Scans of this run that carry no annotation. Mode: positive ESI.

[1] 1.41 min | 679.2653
# strong, >10%
337.1056,338.1078,365.1347,366.1394
# weak, <10%
163.0770,291.0938,337.0092,367.1426,399.4345,415.8539,464.6969,518.4633,583.4656,672.8707

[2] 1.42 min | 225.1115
# strong, >10%
172.9542,225.1101
# weak, <10%
77.0364,105.0336,105.0703,113.0592,149.0541,168.9947,177.9503,178.0593,179.0021,183.0977,191.0434,216.9565

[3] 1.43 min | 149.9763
# strong, >10%
105.0356,106.0347,131.0289,139.8658,149.9771
# weak, <10%
81.0733,95.0545,107.0394,110.0145,113.9626,126.9714,132.0029,141.0817,147.0317

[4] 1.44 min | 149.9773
# strong, >10%
105.0336,106.0393,149.9751
# weak, <10%
78.9395,106.0246,115.0114,117.9745,119.0406,126.0332,140.0269,147.0310

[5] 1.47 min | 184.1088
# strong, >10%
95.0857,97.0646,113.9631,117.9816,118.0030,123.0751,125.0595,131.9734,137.0944,141.9560,159.9693,165.0851,166.1015,177.9789

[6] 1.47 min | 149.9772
# strong, >10%
105.0345,106.0356,149.9772
# weak, <10%
112.9541,115.0078,118.9337,126.0429,131.0871,134.9568,135.0533,136.0485,138.0481,140.9497,144.9879

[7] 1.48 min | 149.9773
# strong, >10%
105.0332,149.9777
# weak, <10%
84.9617,86.0057,95.0508,106.0357,118.9322,121.9543,126.9738,131.9700,132.0060,138.0545,143.0436,147.0489

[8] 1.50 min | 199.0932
# strong, >10%
156.9597,166.0716,199.0945
# weak, <10%
97.0671,121.0650,125.9549,141.0297,145.0140,157.0363,160.0399,160.9966,176.9775,181.0877,193.8668

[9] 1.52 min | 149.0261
# strong, >10%
105.0326,149.0233
# weak, <10%
95.0500,104.0093,105.1429,118.9313,125.9812,126.0423,130.0081,131.0902,131.9966,135.0449,137.8665,139.0075

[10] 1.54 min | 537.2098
# strong, >10%
225.1090,337.1027,338.1069
# weak, <10%
223.0908,339.1115,339.1495,365.1360

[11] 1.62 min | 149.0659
# strong, >10%
88.0138,104.0064,105.0326,106.0330,116.0057,116.0289,125.0362,126.0352,130.0473,143.0461,147.0655

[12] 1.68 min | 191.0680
# strong, >10%
180.0604,191.0677
# weak, <10%
85.0625,97.9672,109.1007,131.0354,139.0314,159.0337,162.0702,166.9796,167.0439,168.0592,178.0530

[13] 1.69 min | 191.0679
# strong, >10%
143.1237,167.0715,167.9705,191.0683
# weak, <10%
107.9615,124.0883,135.0001,143.9995,145.0744,150.0270,162.9918,168.0498,168.0712,173.0116

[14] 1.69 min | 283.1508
# strong, >10%
265.1380,283.1508
# weak, <10%
105.0357,120.0071,121.0625,124.0347,129.0490,144.9979,154.9522,181.0127,216.0542,223.0881,261.0624,265.2415

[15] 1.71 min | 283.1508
# strong, >10%
283.1514
# weak, <10%
105.0409,112.9000,139.0387,147.0438,160.9962,225.0620,250.0628,252.0694,252.1280,258.1288,263.0941,265.1393,281.1415

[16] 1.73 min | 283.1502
# strong, >10%
265.1429,283.1523
# weak, <10%
124.0447,133.1035,169.0588,183.1022,204.1059,205.1232,208.0691,223.0871,231.0497,234.0893,270.0667,281.1359

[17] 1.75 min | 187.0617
# strong, >10%
127.0357,155.0329,169.0862,187.0607
# weak, <10%
102.9486,110.0726,112.0915,141.0541,148.0553,156.0349,161.0426,163.0107,163.0401,165.0451

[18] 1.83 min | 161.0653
# strong, >10%
97.9680,145.0134,147.0544,161.0649
# weak, <10%
81.0701,97.0636,119.0840,122.9895,129.0867,131.9686,135.0520,139.0502,143.0723,148.0539

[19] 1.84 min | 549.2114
# strong, >10%
235.0941,337.1056,338.1083
# weak, <10%
127.0432,158.0958,233.0819,241.9846,285.1608,315.6751,327.9369,339.1394,343.6806,365.1380,392.6974

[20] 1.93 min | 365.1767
# strong, >10%
203.0732,225.0677,233.1502,255.0645,271.0815,274.1049,289.1116,347.1581,365.1761
# weak, <10%
120.0790,125.0963,139.0062,190.0164,198.9996

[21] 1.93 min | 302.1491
# strong, >10%
122.0389,137.0592,138.0612,151.0775
# weak, <10%
142.1306,237.8327,241.0809,247.0888,257.0699,258.0596,263.0865,283.0624,283.1775,293.0887

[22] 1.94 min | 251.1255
# strong, >10%
251.1276
# weak, <10%
105.0343,143.0897,164.1075,169.0479,175.0410,181.1164,198.0444,199.0292,202.1099,215.0237,220.0632,234.8704,241.0702

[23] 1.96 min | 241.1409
# strong, >10%
241.1397
# weak, <10%
98.9632,102.0975,105.0336,109.0631,139.0528,165.0859,179.1047,181.0388,188.0856,194.1226,217.0896,218.0518,224.1080

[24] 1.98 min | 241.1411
# strong, >10%
115.0374,141.0593,165.0897,181.0536,202.0308,229.0689,241.1425
# weak, <10%
84.0766,124.0368,145.1021,146.9556,162.0621,176.0137,212.1610

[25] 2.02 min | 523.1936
# strong, >10%
209.0782,337.1055,338.1083
# weak, <10%
168.0340,197.0859,213.1026,239.0991,283.1510,321.0667,340.1691,341.0524,362.1296,362.6582,365.1297

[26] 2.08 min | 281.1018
# strong, >10%
153.0559,177.0107,185.0800,203.0372,219.0163,223.0549,223.0942,232.0655,235.0976,259.0653,268.0427,268.0740,277.0784,281.1055

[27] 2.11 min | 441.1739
# strong, >10%
251.1298,441.1718
# weak, <10%
95.0461,156.0391,185.0829,192.0668,204.0772,229.0691,242.1448,255.0222,261.0589,262.0764,340.1082,345.1382

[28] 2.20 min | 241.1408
# strong, >10%
223.1048,241.1428
# weak, <10%
95.0480,126.0564,127.0784,143.0480,163.0775,177.0931,183.0953,185.0265,194.0777,197.0509,209.0071,221.9370

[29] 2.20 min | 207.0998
# strong, >10%
105.0327,197.0114,207.0989
# weak, <10%
100.8760,116.9825,125.0991,133.0473,144.0057,145.0940,147.1190,149.0947,177.0491,181.0774,195.0488

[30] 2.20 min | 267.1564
# strong, >10%
191.1426,261.0598,267.1538
# weak, <10%
80.9445,107.0948,121.0648,129.0586,146.1088,169.0686,242.0904,243.0539,244.0519,251.0978,252.0686

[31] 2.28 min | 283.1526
# strong, >10%
265.1425,283.1512
# weak, <10%
105.0327,169.1815,193.0874,223.0627,235.1083,249.1115,259.0338,264.0832,266.1498,267.1656,272.0956,281.1317

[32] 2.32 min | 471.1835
# strong, >10%
234.0863,283.1509,471.1843
# weak, <10%
95.0503,153.0579,177.0525,185.0424,235.0872,267.1600,277.1092,303.1049,328.1126,441.1765,469.1747

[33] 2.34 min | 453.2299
# strong, >10%
435.2213,453.2312
# weak, <10%
149.0594,164.0811,235.0948,237.1027,239.0473,267.1193,267.1559,281.1352,283.1505,298.0936,375.1233,436.2225

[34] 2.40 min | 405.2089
# strong, >10%
265.0999,283.0234,316.2029,347.1695,347.3049,405.2074
# weak, <10%
171.0099,181.1116,212.0721,221.0402,224.0446,297.0643,325.1046,403.1272

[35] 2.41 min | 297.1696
# strong, >10%
173.0877,193.1325,197.0163,295.1545,297.1703
# weak, <10%
127.1120,149.0572,158.0742,169.0911,245.1447,273.0649,281.1267,295.1132,295.2268

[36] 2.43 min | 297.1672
# strong, >10%
279.1381,297.1680
# weak, <10%
89.0042,105.0353,127.1119,141.0546,143.0826,160.0302,171.0440,175.0227,216.0945,231.0696,263.1677,279.2043

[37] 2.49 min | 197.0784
# strong, >10%
181.0950,183.9828,197.0780
# weak, <10%
85.0639,95.0567,97.0645,97.1006,111.0853,118.9225,121.0682,135.0749,147.0549,151.0316,157.0336

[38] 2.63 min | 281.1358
# strong, >10%
281.1351
# weak, <10%
133.1086,137.0990,139.0383,149.0588,150.0588,165.0880,177.0521,181.0847,207.0957,251.1267,259.0494,265.1801,276.0929

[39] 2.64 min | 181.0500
# strong, >10%
153.0572,159.0711,181.0509
# weak, <10%
83.0820,84.0800,110.9473,123.0852,125.0593,132.9719,138.0892,147.0348,153.0918,162.0959,163.1164

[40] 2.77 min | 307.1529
# strong, >10%
307.1506
# weak, <10%
98.0211,138.0919,139.1135,170.0606,188.0989,193.0970,207.0656,229.1255,273.1568,286.0912,289.1397,290.1505,305.1326

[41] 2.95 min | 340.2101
# strong, >10%
80.0552,89.0588,90.0623,102.0673,124.0817,133.0848,146.0936,155.0968,163.0760,177.1128,199.1268,283.1721,338.1066,338.1703

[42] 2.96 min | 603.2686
# strong, >10%
227.0596,245.0697,263.0810,415.1643,416.1676
# weak, <10%
209.0491,246.0705,264.0827,281.0905,417.1727,433.1761

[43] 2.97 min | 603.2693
# strong, >10%
227.0587,245.0699,263.0814,415.1646,416.1682
# weak, <10%
181.0519,209.0506,246.0680,264.0824,365.1351,416.1170,417.1783,433.1797,600.2874

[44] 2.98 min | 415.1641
# strong, >10%
115.0572,145.0634,167.0726,189.0521,205.0833,209.0457,227.0580,233.0854,245.0704,261.0322,263.0771,415.1640
# weak, <10%
187.0047,281.0918

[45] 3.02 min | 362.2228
# strong, >10%
87.0461,89.0574,105.0364,124.0796,133.0651,133.0844,155.1002,163.0548,163.0764,164.0771,177.1123,194.0278,199.1284,351.7113

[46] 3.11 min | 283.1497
# strong, >10%
105.0308,265.1423,283.1510
# weak, <10%
123.0413,133.1033,149.0591,179.0025,179.1057,183.1085,197.0141,215.0212,258.9260,267.0570,281.1021

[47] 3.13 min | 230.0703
# strong, >10%
105.0334,149.0597,150.0639,179.0021,197.0118,215.0223,230.0699
# weak, <10%
106.0361,145.0163,160.9911,163.0266,181.0376,207.0531,225.0631

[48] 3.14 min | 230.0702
# strong, >10%
105.0338,149.0596,150.0631,179.0011,197.0122,215.0221,230.0706
# weak, <10%
106.0367,160.9911,163.0280,181.0392,207.0540,216.0260,225.0642

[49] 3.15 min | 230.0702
# strong, >10%
105.0333,149.0595,150.0628,179.0018,197.0125,215.0224,230.0702
# weak, <10%
106.0371,145.0163,160.9914,163.0264,181.0382,207.0531,225.0633

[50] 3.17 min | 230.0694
# strong, >10%
105.0332,149.0591,150.0628,179.0022,181.0384,197.0109,215.0227,230.0705
# weak, <10%
77.0392,106.0359,160.9910,163.0293,207.0515,225.0643

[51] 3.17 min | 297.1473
# strong, >10%
163.0721,181.0502,191.1399,193.1214,197.0118,199.0756,213.0892,223.0765,237.0885,279.1357,279.1888,280.1354,285.0631,297.1448

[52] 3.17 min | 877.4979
# strong, >10%
877.4961
# weak, <10%
178.1323,181.0470,182.1001,337.1419,351.2221,383.1810,403.2261,453.0633,460.6723,665.2104,712.9086,873.5422,874.5555

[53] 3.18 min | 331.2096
# strong, >10%
149.0586,230.0700,331.2107
# weak, <10%
105.0321,150.0633,151.0712,179.0016,197.0105,215.0224,225.0658,226.1068,227.1063,293.1759,329.1909

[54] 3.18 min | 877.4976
# strong, >10%
877.4974
# weak, <10%
133.0861,140.9902,203.1424,207.0959,237.0924,303.1293,365.1411,381.1915,385.0964,387.0983,619.2126,873.5550,875.4804

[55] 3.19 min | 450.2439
# strong, >10%
149.0625,188.1071,240.1042,254.1446,447.7423,450.2452
# weak, <10%
133.0853,156.1078,233.0817,283.0237,344.1333,439.7624,447.2345,448.2445

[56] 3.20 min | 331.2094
# strong, >10%
149.0595,230.0684,331.2086
# weak, <10%
105.0309,150.0648,160.9944,167.1128,197.0106,197.0435,226.1009,238.1036,285.0633,315.1138,329.1918

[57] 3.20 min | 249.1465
# strong, >10%
105.0353,128.0600,215.0219,249.1486
# weak, <10%
135.0733,149.0607,152.0409,172.1208,178.1290,184.0315,197.0143,216.1141,238.0858,240.1019

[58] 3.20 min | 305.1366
# strong, >10%
202.1258,247.0879,305.1330
# weak, <10%
95.0483,105.0388,147.0791,159.0802,163.1078,185.1167,191.1872,203.1059,286.2234,287.1496,303.1227

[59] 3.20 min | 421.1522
# strong, >10%
105.0337,149.0595,211.0957,247.0871,421.1536
# weak, <10%
150.0607,177.0530,212.0989,215.0242,217.0879,229.0730,233.0822,316.1254,419.2434

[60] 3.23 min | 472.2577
# strong, >10%
89.0599,233.0790,261.1063,265.1403,461.2689,469.2406,469.7544,472.2571
# weak, <10%
133.0848,221.1377,233.0449,254.1475,285.0681,470.2585

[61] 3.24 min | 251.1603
# strong, >10%
251.1605
# weak, <10%
107.0890,119.0846,138.0892,149.0625,161.1385,167.0120,173.0703,179.0670,208.1252,227.0777,233.1551,239.1275,245.0694

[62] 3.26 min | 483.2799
# strong, >10%
89.0592,133.0850,134.0877,144.0772,166.0891,175.1005,177.1110,188.1032,210.1167,221.1380,232.1312,254.1411,265.1666,483.2770

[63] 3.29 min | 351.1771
# strong, >10%
173.0486,191.0574,209.0748,235.0936,277.1072,293.1354,307.1387,333.2024,349.1628,351.1813
# weak, <10%
135.1162,215.0230,297.1205,349.2012

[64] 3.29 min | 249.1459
# strong, >10%
249.1477
# weak, <10%
113.0224,129.0493,133.0313,196.1460,197.0155,204.1470,209.1140,211.0673,213.1538,214.0743,219.0560,228.0764,244.1129

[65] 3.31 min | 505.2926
# strong, >10%
89.0597,90.0638,133.0858,144.0792,166.0875,173.0474,177.1119,188.1062,199.1234,210.1164,221.1425,232.1336,233.0763,265.1657

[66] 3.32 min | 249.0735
# strong, >10%
95.0501,109.0628,121.0293,129.0041,129.0509,189.1155,207.0511,208.0870,209.0742,217.0779,231.0909,235.0302,247.0873,249.0733

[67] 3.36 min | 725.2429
# strong, >10%
181.0514,725.2428
# weak, <10%
182.0540,225.0338,351.2249,380.2290,397.2344,435.2473,457.1600,486.1657,565.2532,721.9092,722.4055,722.7256

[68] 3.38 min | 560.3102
# strong, >10%
549.3226,557.8298,560.3096
# weak, <10%
89.0588,133.0856,166.0881,177.1134,188.1077,232.1283,254.1421,298.1730,549.8163,557.2935,558.3360

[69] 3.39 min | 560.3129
# strong, >10%
89.0611,133.0874,560.3110
# weak, <10%
177.1122,210.1208,215.0246,232.1283,254.1429,337.1016,549.3167,549.8246,557.3035,557.8243,558.3316

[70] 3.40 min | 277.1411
# strong, >10%
277.1411
# weak, <10%
109.0993,123.0427,133.0201,135.1176,150.0601,154.0502,170.0730,186.0438,192.0715,196.9820,200.0473,222.0837,267.0604

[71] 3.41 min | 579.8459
# strong, >10%
89.0598,133.0846,166.0878,177.1142,232.1301,265.1448,267.1552,309.1116,337.0989,568.8511,571.3344,571.8302,572.3445,579.8466

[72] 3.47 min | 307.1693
# strong, >10%
107.0470,131.0484,132.0516,133.0653,147.0801,167.0900,173.0971,187.1077,189.1265,213.1287,270.1778,291.1665,291.1992,307.1717

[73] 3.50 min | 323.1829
# strong, >10%
249.1450,321.1305,323.1833
# weak, <10%
105.0357,123.0805,134.0676,138.0976,141.0606,149.0673,163.0695,206.0714,295.0949,306.1783,321.1678

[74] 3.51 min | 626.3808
# strong, >10%
87.0433,89.0582,124.0822,133.0852,151.0396,155.0986,177.1096,199.1199,221.1377,271.0552,337.1095,623.3402,623.8760,624.3750

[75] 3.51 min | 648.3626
# strong, >10%
133.0858,337.1049,338.1110,645.8832,646.3793,648.3648
# weak, <10%
89.0606,177.1087,307.1478,335.1884,337.0652,337.1593,637.3701,645.3582

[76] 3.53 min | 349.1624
# strong, >10%
133.0992,137.0946,215.0568,226.0454,227.1195,241.0916,267.0584,283.1090,285.1185,291.1607,303.1479,347.1259,347.1807,349.1622

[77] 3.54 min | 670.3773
# strong, >10%
133.0872,221.1400,659.3860,667.8985,668.3963,670.3751
# weak, <10%
89.0587,181.0493,195.0704,234.0865,261.0883,581.2495,660.3954,667.3841

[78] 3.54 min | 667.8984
# strong, >10%
89.0599,133.0845,250.1153,351.1830,353.0784,353.1584,365.1391,656.9130,657.4203,659.3934,659.8903,665.4371,665.9296,667.9018

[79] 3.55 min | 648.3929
# strong, >10%
133.0858,337.1050,338.1050
# weak, <10%
87.0408,89.0591,149.0589,155.1010,177.1112,199.1241,221.1409,243.1514,335.1818,337.1991,365.1387

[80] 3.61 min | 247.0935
# strong, >10%
247.0925
# weak, <10%
81.0703,153.0180,161.9196,164.1411,171.0748,181.0538,215.0958,219.0535,225.1142,229.1544,230.0348,237.1223,245.1061

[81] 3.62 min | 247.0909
# strong, >10%
146.0422,175.0781,211.1344,227.1158,229.1405,233.1161,247.0923
# weak, <10%
95.0476,151.0693,155.0605,197.1169,203.8901,210.0927,224.0792

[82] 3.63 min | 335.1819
# strong, >10%
335.1832
# weak, <10%
105.0337,149.0600,150.0637,163.0755,186.0825,218.0744,221.1497,230.0691,247.1322,316.2017,333.1153,333.1672,333.2101

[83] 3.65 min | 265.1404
# strong, >10%
265.1393
# weak, <10%
107.0856,145.0998,156.0908,164.0393,169.0688,175.1109,181.0838,190.0679,197.0119,205.0819,219.0706,223.1583,230.1008

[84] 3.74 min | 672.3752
# strong, >10%
423.2183,488.2841,672.3753
# weak, <10%
149.0600,163.0700,245.1308,290.1660,335.1833,337.0977,358.1180,377.1972,422.2029,489.2789,548.2914

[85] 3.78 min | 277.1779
# strong, >10%
93.0722,121.1060,277.1766
# weak, <10%
75.0483,107.0668,107.0857,113.0587,147.9885,175.1581,193.0962,199.1410,210.0859,266.0885,266.1389

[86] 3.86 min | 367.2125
# strong, >10%
149.0642,365.1386,365.1930,365.2332,367.2103
# weak, <10%
123.0814,165.0569,193.1169,221.1658,235.1748,243.1072,251.1253,307.1637,345.1480

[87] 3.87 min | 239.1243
# strong, >10%
105.0334,163.0752,164.0787
# weak, <10%
106.0365

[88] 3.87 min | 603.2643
# strong, >10%
261.1133,365.1370,366.1389
# weak, <10%
149.0643,197.0103,262.1132,286.1317,363.1803,367.1480,367.1850,367.2031,394.1239,416.1285,601.1896

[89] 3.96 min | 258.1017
# strong, >10%
105.0333,163.0753,164.0781,179.0020,197.0125,197.0826,206.0873,215.0229,258.1014
# weak, <10%
118.0938,145.0702,160.9911,191.0590,209.0682

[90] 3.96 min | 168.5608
# strong, >10%
105.0338,112.9880,133.0190,148.0477,157.0527,166.0551
# weak, <10%
85.0313,102.9372,106.0347,115.0098,129.0060,130.9796,145.0265,154.0498

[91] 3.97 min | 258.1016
# strong, >10%
105.0339,163.0752,164.0788,179.0017,197.0126,197.0836,206.0877,215.0232,258.1022
# weak, <10%
117.0926,160.9902,209.0687,216.0249,240.1327

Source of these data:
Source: Homo sapiens
Acquired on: maXis
This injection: material: feces
Data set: Danone fermentation study
Tags: fecal, fermentation, fermented foods
